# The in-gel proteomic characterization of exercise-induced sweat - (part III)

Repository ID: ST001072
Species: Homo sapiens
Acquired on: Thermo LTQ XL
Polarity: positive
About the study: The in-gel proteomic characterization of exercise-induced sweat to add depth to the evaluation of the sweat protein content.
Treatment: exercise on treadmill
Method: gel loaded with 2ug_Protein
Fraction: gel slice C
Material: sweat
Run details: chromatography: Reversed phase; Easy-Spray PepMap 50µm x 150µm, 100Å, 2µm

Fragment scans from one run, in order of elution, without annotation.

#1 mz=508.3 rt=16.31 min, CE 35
157.1	2
158.2	2
175.1	30
186.9	2
190.1	2
205.0	7
226.1	4
252.2	2
269.1	4
287.2	4
304.2	4
305.1	14
326.2	4
334.1	7
344.2	4
345.2	3
351.1	2
361.2	3
412.3	5
430.3	2
445.6	2
446.3	3
448.5	2
455.2	4
456.2	7
467.2	2
472.3	7
473.3	10
474.3	17
485.6	3
490.1	32
491.2	100
492.2	3
498.5	10
499.2	8
499.9	4

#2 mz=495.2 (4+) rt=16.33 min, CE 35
222.2	8
286.8	11
381.1	19
442.2	13
443.3	11
444.6	12
448.9	52
454.4	7
461.3	21
463.8	19
472.6	12
476.6	27
477.6	21
485.0	9
486.0	20
486.7	20
559.9	20
572.6	8
586.0	20
590.3	25
591.5	10
592.2	27
592.9	11
598.1	100
598.9	12
601.8	14
611.4	8
617.6	26
630.7	17
636.7	40
659.5	20
661.5	10
694.8	11
759.3	9
760.1	9
823.7	9

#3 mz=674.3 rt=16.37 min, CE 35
476.3	2
500.3	1
559.3	5
573.4	1
612.3	6
613.3	4
614.3	3
630.4	100
638.3	2
639.4	1
656.4	22
657.4	5

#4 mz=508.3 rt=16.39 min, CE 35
157.1	2
158.1	3
175.1	28
205.1	8
208.2	2
226.1	4
269.2	5
283.1	2
287.2	2
304.4	4
305.2	12
326.2	5
334.2	8
344.2	5
351.2	2
361.3	2
412.2	3
428.3	3
430.2	2
445.2	2
446.3	2
448.3	3
455.4	4
456.3	7
462.3	2
472.3	7
473.3	9
474.2	17
489.4	6
490.3	23
491.3	100
492.3	3
493.0	2
497.8	3
499.0	12
500.0	2

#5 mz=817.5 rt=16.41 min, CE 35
370.3	7
371.3	10
388.3	7
412.3	9
430.3	10
464.3	5
481.5	8
499.3	17
517.2	14
522.3	5
523.3	4
525.3	5
540.4	10
541.3	5
543.4	6
558.2	16
609.4	4
610.4	5
627.4	6
635.4	17
636.5	6
643.5	8
645.4	10
653.4	34
654.4	12
671.4	54
689.3	38
703.3	6
719.3	11
738.5	5
764.5	4
773.5	4
781.3	15
782.5	6
799.5	100
800.5	18

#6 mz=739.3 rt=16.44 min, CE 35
371.2	4
373.2	21
411.3	3
462.3	2
472.2	3
500.1	3
522.2	14
565.4	4
576.3	2
593.2	16
594.3	5
610.6	4
611.4	19
624.8	6
625.4	5
648.4	3
649.5	2
660.4	2
674.9	4
676.3	5
677.5	4
679.3	3
693.5	2
694.3	5
695.3	23
703.9	9
704.5	14
705.5	8
707.3	2
708.8	3
716.6	2
719.4	12
720.7	24
721.5	69
722.4	100
729.7	5

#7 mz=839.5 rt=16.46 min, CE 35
410.3	1
452.3	2
580.3	2
598.4	10
665.4	3
667.4	4
693.5	7
711.5	100
725.0	2
741.3	1
795.0	2
795.6	4
803.0	1
816.2	1
819.4	2
820.7	4
821.6	20
822.8	5

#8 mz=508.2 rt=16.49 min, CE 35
158.1	3
175.1	26
187.0	2
190.1	2
205.1	8
226.2	4
252.3	2
269.1	5
287.3	4
304.3	3
305.2	15
326.1	5
334.1	9
344.2	5
345.3	2
351.2	2
361.3	3
411.5	3
412.3	3
430.4	2
434.3	2
448.2	3
455.4	3
456.3	8
461.8	2
462.5	3
466.3	2
472.2	6
473.3	10
474.4	17
490.2	29
491.3	100
492.4	5
498.3	3
499.0	11
499.9	2

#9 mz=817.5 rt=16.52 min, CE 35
370.2	6
371.3	13
388.4	9
412.4	9
430.2	13
464.4	5
481.5	8
482.5	6
499.4	26
517.5	17
522.4	8
523.2	8
540.3	10
541.3	7
543.5	6
558.3	21
609.5	7
610.5	6
627.4	10
635.5	20
636.5	7
643.4	11
645.5	14
653.4	53
654.5	15
671.4	75
689.4	45
703.3	9
719.4	13
756.6	6
773.5	10
781.3	29
782.4	10
798.8	18
799.5	100
800.5	22

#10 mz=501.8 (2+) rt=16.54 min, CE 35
248.2	3
298.2	9
343.6	4
373.5	4
374.2	14
375.3	6
387.3	5
394.0	4
402.7	13
429.0	7
437.8	3
442.3	4
451.2	29
451.9	9
455.7	3
459.5	3
471.2	12
480.0	100
482.5	10
483.3	18
484.2	21
485.3	6
486.2	5
492.3	34
493.1	41
618.5	5
686.5	7
687.6	7
705.4	25
706.5	10
755.5	7
804.5	14
805.6	5
812.5	3
856.6	8
874.5	3

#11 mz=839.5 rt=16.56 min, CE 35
282.2	1
410.3	2
452.3	2
565.2	2
580.4	2
598.4	10
665.5	4
667.7	3
693.3	5
694.4	1
702.9	1
711.4	100
725.0	3
741.4	2
795.5	5
803.4	2
817.7	3
819.2	1
820.2	3
820.8	2
821.6	20
822.5	3

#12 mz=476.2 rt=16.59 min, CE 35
157.1	3
158.2	6
173.1	4
175.1	69
212.1	7
239.2	4
240.2	6
255.0	6
257.2	10
258.2	12
273.3	13
275.1	10
276.2	3
290.2	7
329.2	3
359.2	4
360.2	9
411.3	7
422.4	3
423.8	3
431.6	3
432.5	3
433.4	3
434.6	3
441.3	13
442.3	7
445.3	4
446.2	12
453.0	4
454.0	4
454.9	4
458.1	100
459.2	57
461.1	3
466.5	13
467.8	5

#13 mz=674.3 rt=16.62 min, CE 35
476.3	2
500.4	1
559.4	5
573.4	1
612.4	5
613.4	4
614.4	3
630.4	100
638.4	2
639.4	1
656.4	22
657.4	4

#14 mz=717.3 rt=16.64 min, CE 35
472.3	2
500.2	6
518.4	6
571.4	3
572.4	9
589.3	100
657.4	1
698.5	2
699.4	10
700.4	17

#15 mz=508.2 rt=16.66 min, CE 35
158.1	3
175.2	35
205.2	7
226.1	6
269.1	6
287.2	5
304.2	2
305.2	20
306.2	2
326.2	5
334.2	10
344.2	5
345.2	2
351.1	2
361.2	3
412.3	3
417.1	2
428.4	2
430.4	2
446.2	2
448.1	3
451.0	2
455.3	5
456.3	6
461.9	2
462.6	2
466.4	2
472.3	7
473.4	12
474.3	14
489.8	10
490.5	27
491.3	100
492.5	4
498.3	3
499.1	9

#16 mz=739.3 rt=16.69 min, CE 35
343.3	2
355.2	2
371.1	4
373.3	16
411.3	3
472.3	3
500.4	2
505.2	3
522.3	14
549.2	2
565.2	4
576.3	4
593.2	14
594.3	5
607.5	2
611.2	24
625.2	7
674.5	2
675.7	2
676.4	6
677.4	5
679.0	5
694.3	7
695.3	19
699.2	2
703.2	2
704.4	19
705.5	11
708.1	3
717.0	2
718.5	2
719.4	9
720.9	23
721.6	69
722.4	100
729.9	2

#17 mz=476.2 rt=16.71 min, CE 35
157.1	3
158.0	8
173.2	5
175.1	71
212.1	5
222.2	3
239.2	7
240.1	5
255.1	4
256.4	3
257.2	9
258.2	14
273.2	11
275.2	8
290.2	7
302.2	4
342.2	3
359.5	6
360.2	10
377.3	3
398.3	3
411.4	5
416.3	4
428.1	4
432.3	4
434.7	6
440.2	5
441.3	14
442.3	10
446.4	12
453.4	6
458.2	100
459.3	46
466.6	9
467.3	5
468.0	4

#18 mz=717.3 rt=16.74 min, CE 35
472.2	2
500.2	6
518.3	7
571.2	2
572.3	10
589.3	100
657.4	1
682.4	1
698.8	3
699.6	11
700.4	14

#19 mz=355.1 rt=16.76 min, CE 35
267.0	100
269.1	1
284.9	14
337.0	4
338.1	1
339.0	5
345.4	6
346.5	1

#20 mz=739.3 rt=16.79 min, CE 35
272.2	2
355.2	2
371.2	7
373.2	20
389.1	2
411.2	3
462.2	2
472.2	2
500.3	2
505.2	3
522.3	14
565.3	3
576.2	4
592.1	2
593.3	17
594.4	7
610.3	3
611.3	26
625.2	7
648.3	2
649.5	2
676.3	6
677.4	5
679.3	2
694.5	8
695.4	19
703.3	5
704.3	22
705.3	11
708.1	5
717.4	2
719.4	6
720.9	33
721.7	80
722.5	100
729.3	2

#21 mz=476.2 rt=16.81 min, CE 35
158.1	10
173.1	5
175.0	100
201.2	4
212.1	4
230.1	4
236.2	4
239.1	7
240.1	9
255.1	7
257.2	16
258.2	22
273.2	15
275.1	16
290.2	8
359.4	5
360.3	11
362.2	4
377.4	9
411.3	6
424.3	7
428.1	5
432.2	4
435.0	4
440.1	6
441.3	20
442.4	14
446.4	14
453.5	7
457.7	29
458.4	96
459.3	75
460.2	4
466.2	6
467.0	14
467.9	6

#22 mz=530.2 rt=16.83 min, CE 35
179.0	1
197.1	2
328.2	3
356.2	25
374.1	18
415.6	1
438.1	1
452.3	3
469.3	2
470.2	22
471.3	1
473.1	1
476.3	1
484.3	1
485.4	1
493.3	1
494.3	3
507.5	2
508.4	1
511.6	15
512.3	100
513.2	5
519.8	1
520.5	2
521.1	2
521.8	3

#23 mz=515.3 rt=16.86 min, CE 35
157.3	4
158.1	8
169.1	3
175.0	52
208.2	5
212.1	3
214.1	7
225.0	17
238.9	3
242.0	46
256.2	4
257.1	69
271.2	10
274.2	19
306.2	3
323.2	4
324.3	6
325.2	5
341.1	21
367.2	12
368.2	11
382.2	7
384.4	4
385.3	10
402.2	6
420.3	4
455.2	2
463.3	7
469.4	4
473.3	5
480.3	49
481.4	65
496.7	5
497.5	35
498.4	100
505.4	3

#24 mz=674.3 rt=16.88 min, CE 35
476.4	2
500.4	1
559.4	5
573.3	1
612.4	5
613.4	4
614.4	3
630.4	100
638.4	2
639.4	1
656.4	21
657.4	4

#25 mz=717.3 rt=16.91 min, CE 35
472.3	2
500.2	6
518.3	7
571.3	2
572.4	10
589.3	100
698.6	2
699.4	10
700.4	18

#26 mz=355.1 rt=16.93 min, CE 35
267.0	100
269.1	1
285.0	13
336.5	2
337.2	3
338.3	1
339.1	4
345.2	3
345.9	3

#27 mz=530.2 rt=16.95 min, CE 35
197.2	3
328.2	1
356.1	25
374.2	16
415.2	2
452.2	3
458.3	1
469.5	2
470.3	17
471.3	1
494.2	3
495.2	1
507.4	2
508.5	1
511.5	10
512.4	100
513.4	3
520.3	2
521.1	4
521.8	1

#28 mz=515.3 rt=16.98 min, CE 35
157.0	3
158.0	10
169.1	3
175.1	53
208.1	5
212.3	2
214.2	6
224.9	16
239.2	2
242.1	47
257.0	73
271.2	11
274.2	20
297.3	2
306.1	3
323.2	4
324.2	6
325.3	5
341.2	22
367.2	13
368.2	12
382.2	7
385.2	12
402.3	6
420.3	3
453.2	3
455.3	3
463.3	6
469.3	3
470.3	2
473.4	5
480.3	51
481.3	66
496.5	3
497.5	36
498.4	100

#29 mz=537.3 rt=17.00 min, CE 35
282.3	2
381.3	23
476.4	3
477.3	44
478.3	2
493.4	2
519.3	100
520.3	5

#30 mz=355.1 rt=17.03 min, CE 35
267.0	100
268.9	1
284.9	12
336.3	2
337.1	4
338.0	1
339.1	5
345.4	6
346.4	1

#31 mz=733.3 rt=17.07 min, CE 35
405.2	3
488.2	2
499.1	2
516.2	7
559.3	3
569.7	2
570.3	2
571.3	1
587.2	19
588.3	14
601.5	1
602.4	1
603.6	2
604.9	21
605.5	48
617.4	2
618.4	3
619.2	5
671.2	2
672.4	1
673.5	2
680.3	2
681.3	6
688.4	2
689.4	5
696.6	2
697.6	9
698.4	29
699.3	20
701.7	2
702.5	2
713.6	3
714.6	18
715.4	68
716.3	100
723.7	5

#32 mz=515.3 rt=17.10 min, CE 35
157.0	3
158.0	9
169.0	3
175.1	54
208.1	5
214.1	8
224.4	4
225.1	14
242.1	50
256.3	5
257.2	71
271.2	11
274.2	19
306.2	3
323.3	4
324.3	5
325.3	5
341.1	24
367.2	11
368.2	11
382.2	7
384.4	3
385.3	11
402.3	6
420.4	4
455.3	3
463.3	7
469.3	3
470.3	3
473.3	5
480.3	47
481.3	63
496.7	4
497.5	36
498.4	100
505.9	3

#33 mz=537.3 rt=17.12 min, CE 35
282.2	2
381.3	22
477.3	45
478.3	2
493.4	2
519.3	100
520.3	4

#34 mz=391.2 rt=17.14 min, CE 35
129.1	13
130.1	45
147.1	65
217.1	18
226.1	20
227.2	2
244.1	39
245.0	36
258.1	1
263.1	8
275.1	4
276.2	5
277.1	2
296.9	4
304.3	4
331.0	2
343.7	2
345.1	1
346.1	3
347.0	2
349.1	2
352.9	1
355.2	24
356.3	3
360.4	3
361.7	3
368.9	2
370.1	2
371.0	2
372.6	20
373.3	100
374.1	8
376.0	5
381.3	6
382.5	12
390.9	2

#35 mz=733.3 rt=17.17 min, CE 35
405.3	2
483.2	2
488.1	2
516.2	8
570.2	3
571.3	1
587.1	19
588.2	10
597.2	1
598.4	3
603.4	2
604.7	10
605.3	48
617.3	4
619.2	3
636.4	1
654.5	2
672.4	2
673.4	2
680.5	2
681.3	5
688.2	2
689.3	4
696.7	3
697.8	13
698.5	21
699.3	17
702.2	2
703.4	2
710.1	2
713.8	2
715.3	76
716.4	100
717.1	2
719.2	2
723.3	2

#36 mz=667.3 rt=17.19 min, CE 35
435.3	2
436.3	5
537.2	2
538.3	2
539.5	3
550.2	4
552.8	13
553.4	100
568.2	4
569.3	6
572.8	5
585.6	3
588.1	3
598.3	2
599.1	3
602.5	9
603.6	3
604.6	4
606.3	8
607.3	4
609.5	2
621.3	3
622.3	6
623.3	6
631.0	4
632.2	4
636.4	2
640.1	2
645.4	2
646.2	2
647.7	4
648.4	30
649.3	21
650.2	10
657.7	11
658.9	4

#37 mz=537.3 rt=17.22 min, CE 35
282.2	2
381.3	22
477.3	46
478.4	2
493.4	2
519.3	100
520.3	4
528.0	1

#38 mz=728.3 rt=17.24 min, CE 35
426.3	2
454.3	2
472.3	2
509.3	1
555.4	2
582.4	4
583.4	9
600.3	100
637.5	1
683.3	2
684.3	4
698.4	2
709.6	3
710.5	7
711.4	8

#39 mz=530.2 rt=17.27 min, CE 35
179.2	1
197.1	2
328.3	1
356.3	22
374.1	14
452.3	3
469.4	2
470.3	14
494.2	3
499.8	2
512.2	100
513.4	5
514.6	1
520.6	2
521.3	2
522.0	1

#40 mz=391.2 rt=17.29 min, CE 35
129.0	15
130.1	35
147.1	74
175.0	2
217.1	18
226.1	17
244.3	41
245.2	31
258.2	1
263.1	13
275.1	3
276.1	4
276.9	1
297.2	3
304.2	3
326.8	3
333.1	2
344.6	2
346.3	3
347.1	3
348.2	2
349.7	2
353.9	1
355.2	16
356.2	3
361.5	3
363.2	3
371.3	2
372.7	24
373.3	100
374.2	5
375.5	3
376.4	4
381.8	14
382.8	6
390.9	2
